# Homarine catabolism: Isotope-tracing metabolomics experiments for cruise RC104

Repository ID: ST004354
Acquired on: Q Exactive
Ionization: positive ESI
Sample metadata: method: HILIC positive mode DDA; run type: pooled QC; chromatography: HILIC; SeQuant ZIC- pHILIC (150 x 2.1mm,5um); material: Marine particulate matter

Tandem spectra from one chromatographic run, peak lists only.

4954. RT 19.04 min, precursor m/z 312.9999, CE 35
307.9368 22
304.9162 45
289.9400 41
286.9061 39
282.9352 13
271.9293 18
220.0616 47
199.0413 47
183.1224 11
181.0303 25
176.0253 80
158.0147 69
153.0094 49
149.0233 40
145.8468 11
139.9184 11
134.9988 46
91.0547 100

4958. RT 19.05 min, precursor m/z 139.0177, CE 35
134.0124 17
116.0021 22
97.9919 16
96.8698 7
56.9655 100

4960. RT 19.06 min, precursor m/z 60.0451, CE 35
60.0644 57
60.0581 19
60.0451 100

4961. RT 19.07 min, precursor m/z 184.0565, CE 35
179.0509 22
179.0236 58
178.0226 13
161.0589 13
161.0406 65
161.0131 34
156.0076 100
155.0069 37
143.0485 10
143.0300 16
137.9974 94
136.9962 24
136.0456 31
135.0615 35
119.9876 19
118.0351 26
117.0511 49
100.0246 9

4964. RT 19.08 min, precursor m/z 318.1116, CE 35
318.1116 14
313.1063 100
295.0956 78
293.0804 4
290.0903 79
288.0746 15
286.0587 6
272.0797 18
272.0441 14
270.0646 20
268.0488 8
254.0328 24
248.0435 47
230.0327 16
219.2572 6
219.0166 9
201.0065 7
128.0556 5

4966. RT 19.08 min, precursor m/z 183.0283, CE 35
183.0282 3
178.0227 51
160.0122 33
155.0068 100
154.0100 5
153.0096 3
136.9963 82
135.9998 5
135.9917 2
118.9860 5
110.0716 3

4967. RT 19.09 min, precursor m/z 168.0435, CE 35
168.0437 13
163.0380 36
163.0200 7
145.0277 100
144.0312 3
143.0486 6
140.0222 14
140.0043 3
127.0174 2
125.0381 5
122.0119 32
120.0326 64
104.0016 4
102.0223 85
101.0256 4
100.0248 4
84.0118 8
78.0224 2

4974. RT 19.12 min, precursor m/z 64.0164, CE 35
62.1111 100
59.9434 91

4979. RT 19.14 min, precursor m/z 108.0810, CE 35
108.0811 100
92.0347 3
75.9466 2
54.9478 2

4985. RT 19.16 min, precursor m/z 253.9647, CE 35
253.9649 17
248.9466 39
230.9487 100
225.8033 5
212.9383 97
112.9884 3

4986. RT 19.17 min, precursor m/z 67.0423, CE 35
62.3828 87
62.1593 82
62.1393 82
61.7457 93
59.7728 79
59.3789 82
57.5361 89
55.4259 81
52.5423 100

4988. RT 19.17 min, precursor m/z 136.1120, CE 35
136.1120 100
121.0886 1

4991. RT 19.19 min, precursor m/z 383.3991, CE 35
381.3286 27
337.2383 27
308.9344 34
292.9097 26
290.9227 31
282.9347 37
267.9593 44
266.9571 100
248.9466 54
194.9370 24
183.9734 28
145.8173 30
76.1087 29
72.9160 29
72.9085 26
72.9042 35
67.0158 31
51.0559 23

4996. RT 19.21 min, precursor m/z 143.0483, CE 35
138.0340 19
137.9978 33
136.0454 17
135.0615 8
120.0325 20
120.0238 100
118.0350 17
102.0222 23
100.1126 13
97.0081 13
91.0078 9
85.1090 7
82.9383 8
76.9073 8
55.0556 7

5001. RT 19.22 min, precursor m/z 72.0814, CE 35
72.0814 100
57.0581 5
55.0550 13

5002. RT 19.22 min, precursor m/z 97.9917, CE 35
56.9655 100

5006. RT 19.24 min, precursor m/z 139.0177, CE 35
134.0124 20
116.0019 18
97.9915 25
86.0723 8
85.9587 8
70.9171 7
56.9655 100

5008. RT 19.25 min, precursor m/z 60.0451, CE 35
60.0644 53
60.0581 17
60.0451 100

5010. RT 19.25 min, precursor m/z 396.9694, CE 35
372.8805 29
370.8994 36
329.9071 36
326.8878 45
291.1783 29
239.0210 57
216.0051 82
210.9999 59
192.9892 100
175.8024 30
153.8263 29
79.0760 34

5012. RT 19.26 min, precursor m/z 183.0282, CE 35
183.0282 4
178.0227 48
160.0122 30
155.0068 100
154.0101 5
153.0093 3
136.9963 83
135.9998 4
135.9916 2
118.9860 3
110.0717 3

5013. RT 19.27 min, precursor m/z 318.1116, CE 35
318.1114 17
313.1062 100
295.0956 73
293.0796 4
290.0902 76
288.0749 16
286.0591 4
272.0802 15
272.0434 14
270.0641 23
268.0482 11
254.0329 28
248.0435 49
236.0232 2
230.0336 11
219.0171 10
201.0065 8
128.0555 2

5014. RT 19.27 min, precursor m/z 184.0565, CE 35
179.0512 27
179.0239 46
178.0231 15
161.0591 19
161.0407 60
161.0134 34
160.0126 9
156.0078 93
155.0067 41
143.0487 12
143.0300 23
137.9975 100
136.9964 33
136.0454 31
135.0617 31
119.9880 11
118.0352 27
117.0511 38

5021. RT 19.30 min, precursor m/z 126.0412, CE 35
121.0360 84
121.0150 67
120.0369 14
120.0327 78
119.0359 61
103.0256 81
103.0194 15
102.0223 100
101.0253 73
84.9276 15
82.9691 14

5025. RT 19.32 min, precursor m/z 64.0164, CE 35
62.4869 100

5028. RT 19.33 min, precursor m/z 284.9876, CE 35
261.0864 44
204.1630 41
173.9921 78
153.0681 43
150.9766 100
66.9829 47

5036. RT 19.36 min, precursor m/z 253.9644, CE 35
253.9646 12
248.9468 41
231.0763 5
230.9486 100
212.9382 98
178.2002 3
85.0318 3
60.9361 3

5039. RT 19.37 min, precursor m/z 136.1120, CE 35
136.1120 100
121.0888 2

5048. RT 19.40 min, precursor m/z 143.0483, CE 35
138.0342 25
137.9982 46
136.0456 30
120.0328 30
120.0236 100
118.0351 26
103.0376 11
102.0224 24
100.1125 18
97.0081 30
95.0499 12
60.9583 24

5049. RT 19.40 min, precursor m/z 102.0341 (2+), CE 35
191.5867 3
120.0238 14
97.0080 51
90.5262 3
88.0236 37
79.0185 54
78.9975 5
76.5158 8
76.0064 3
75.8963 3
74.0971 23
74.0607 12
73.6293 4
70.0133 9
67.5106 20
60.9584 100
58.0659 5
56.9656 52

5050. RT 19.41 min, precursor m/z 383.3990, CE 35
290.9227 27
282.9355 35
267.9574 37
266.9579 100
248.9465 49
220.7552 75
194.9758 23
193.1332 33
151.8996 20
71.0761 20

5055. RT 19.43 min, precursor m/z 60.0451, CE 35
60.0645 48
60.0582 16
60.0451 100

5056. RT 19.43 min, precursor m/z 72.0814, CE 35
72.0815 100
57.0581 5
56.0503 1
55.0550 15

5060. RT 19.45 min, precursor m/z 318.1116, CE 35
318.1116 14
313.1063 100
295.0958 77
293.0802 5
290.0904 76
288.0740 15
286.0585 4
277.0861 4
272.0797 17
272.0437 14
270.0641 19
268.0488 11
254.0329 23
248.0436 48
230.0329 15
219.0172 7
201.0071 4
128.0558 3

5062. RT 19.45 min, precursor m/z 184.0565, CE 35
179.0509 21
179.0239 42
178.0230 14
161.0589 13
161.0406 66
161.0132 31
156.0076 100
155.0067 34
143.0483 8
143.0301 19
137.9973 93
136.9963 29
136.0454 27
135.0615 41
119.9875 17
118.0351 34
117.0511 38
100.0247 12

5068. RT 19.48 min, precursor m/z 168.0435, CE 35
168.0434 11
163.0382 32
163.0202 7
145.0277 100
143.0483 7
140.0222 14
140.0040 2
127.0175 2
125.0380 5
122.0119 29
120.0327 64
104.0016 3
102.0223 76
101.0255 4
100.0247 3
84.0120 10
78.0225 3

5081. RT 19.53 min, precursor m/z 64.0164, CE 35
50.6186 100

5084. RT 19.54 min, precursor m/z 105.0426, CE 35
94.4900 75
79.8479 100
73.1438 89
67.2958 97
64.6649 88
55.5751 80

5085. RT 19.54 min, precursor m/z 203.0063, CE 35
203.0073 8
198.0013 75
197.9916 47
180.0110 7
179.9906 100
179.9813 36
174.9848 44
161.0963 22
156.9746 27
156.9677 7
131.1629 6
128.9535 33
118.0350 21
100.0247 41
78.0905 6
75.9268 5

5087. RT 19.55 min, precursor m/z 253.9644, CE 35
253.9643 13
248.9463 42
235.0081 3
231.0767 3
230.9485 100
212.9381 95
202.8247 3
146.1772 3
90.9402 3
83.0141 3
76.0441 3

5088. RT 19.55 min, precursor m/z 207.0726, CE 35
203.9743 12
198.9709 31
166.0464 15
161.0408 32
158.0692 11
143.0301 100
120.0141 16
118.0351 20
100.0247 24
72.9263 11

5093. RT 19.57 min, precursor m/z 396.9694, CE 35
373.9069 33
370.8970 80
326.8867 76
234.0160 74
219.7716 26
216.0056 97
210.9995 65
192.9896 100
72.8871 29

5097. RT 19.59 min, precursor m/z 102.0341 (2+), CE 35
120.0326 7
120.0237 11
105.2909 4
99.5316 7
97.0080 46
90.5262 6
88.0236 33
79.0184 51
78.9977 4
76.5158 7
74.0971 21
74.0606 12
70.0132 7
67.5105 17
60.9584 100
59.0611 7
58.0658 8
56.9655 37

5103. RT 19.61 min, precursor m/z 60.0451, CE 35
60.0644 45
60.0581 15
60.0451 100

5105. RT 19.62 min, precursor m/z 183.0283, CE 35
183.0282 3
178.0227 49
160.0121 33
155.0067 100
154.0102 5
153.0092 4
136.9963 78
135.9996 4
135.9916 2
134.9987 3
118.9860 4

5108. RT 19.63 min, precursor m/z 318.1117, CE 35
318.1114 13
313.1063 100
301.9762 4
295.0956 70
290.0902 71
288.0747 14
286.0598 6
277.0857 4
272.0798 18
272.0440 15
270.0642 16
268.0489 7
254.0330 25
248.0435 42
230.0324 13
219.0170 9
201.0065 5
128.0559 3

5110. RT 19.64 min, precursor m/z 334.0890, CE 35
329.0846 6
311.0742 11
310.9165 4
306.0679 68
304.0526 8
301.9773 5
288.0573 100
286.0423 10
271.1086 3
270.0477 8
234.9957 5
227.9998 4
219.1489 13
216.9847 5
201.9078 4
189.2282 4
170.0725 4
76.0249 3

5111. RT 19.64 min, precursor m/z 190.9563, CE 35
190.9562 100
189.0074 4
130.9106 4
112.1102 4
91.0228 5
76.0249 4
67.0515 4
66.9229 4
58.9741 4

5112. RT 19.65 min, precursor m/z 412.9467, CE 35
402.3466 40
365.8454 36
339.8345 42
293.9584 43
275.9933 72
272.9619 54
252.9777 96
232.9687 36
227.0147 36
208.9667 100
125.1437 33
105.9090 36
70.0180 34
66.9932 33
61.9260 37
53.0529 31

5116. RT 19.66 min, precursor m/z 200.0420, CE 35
194.9864 46
177.0262 100
177.0184 13
176.9895 11
176.9801 13
176.9512 12
176.0253 10
170.9841 12
159.0155 62
154.0103 75
153.0096 15
152.9738 24
150.9766 37
135.9997 52
135.9920 15
134.9632 14
132.9659 22
74.0972 9

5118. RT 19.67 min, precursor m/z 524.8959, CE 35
470.0316 41
273.9627 100
240.9455 43
230.0390 48
227.0348 42
221.9848 37
181.0666 40
177.0031 38
171.0895 39
139.0829 41
52.9663 35

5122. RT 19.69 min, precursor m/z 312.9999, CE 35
307.9396 20
304.9164 34
289.9423 56
289.9245 22
286.9060 39
217.9787 52
217.1177 10
199.0415 32
198.1501 10
193.1337 15
181.0310 35
176.0254 79
158.0148 80
153.0094 44
149.0234 28
134.9989 31
91.0547 100
61.9661 11

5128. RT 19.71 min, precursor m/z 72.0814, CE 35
72.0814 100
57.0581 5
56.0503 1
55.0550 16

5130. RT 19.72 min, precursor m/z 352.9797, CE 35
326.8859 59
314.7783 18
239.0208 29
234.0157 76
227.0104 23
216.0047 88
210.9996 91
192.9891 100
177.2206 18

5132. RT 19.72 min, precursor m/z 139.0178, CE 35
134.0123 13
116.0021 29
97.9919 18
96.0708 9
80.1091 9
56.9655 100

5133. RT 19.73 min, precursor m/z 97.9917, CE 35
56.9655 100

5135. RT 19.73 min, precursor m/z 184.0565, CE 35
179.0510 30
179.0237 55
178.0232 13
161.0586 20
161.0408 69
161.0134 29
156.0078 100
155.0067 41
143.0486 12
143.0305 21
137.9975 85
136.9965 29
136.0458 26
135.0615 44
119.9877 18
118.0352 40
117.0512 48
100.0249 9

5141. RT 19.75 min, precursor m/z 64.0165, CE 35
58.2189 100
54.3765 78
51.2047 80

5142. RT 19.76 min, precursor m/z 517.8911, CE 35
390.1342 93
344.2617 97
320.9448 100
218.9589 98
183.1151 95
182.0929 90
176.9625 92
96.0032 81

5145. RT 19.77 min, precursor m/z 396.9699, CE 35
370.8978 36
366.8686 23
326.8856 44
315.9907 27
234.0165 54
219.0310 100
216.0059 67
211.0002 46
192.9893 84

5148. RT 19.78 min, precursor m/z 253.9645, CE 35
253.9638 13
251.7698 3
248.9466 35
231.0759 4
230.9486 97
226.9997 4
212.9382 100
85.8887 3
57.0706 3
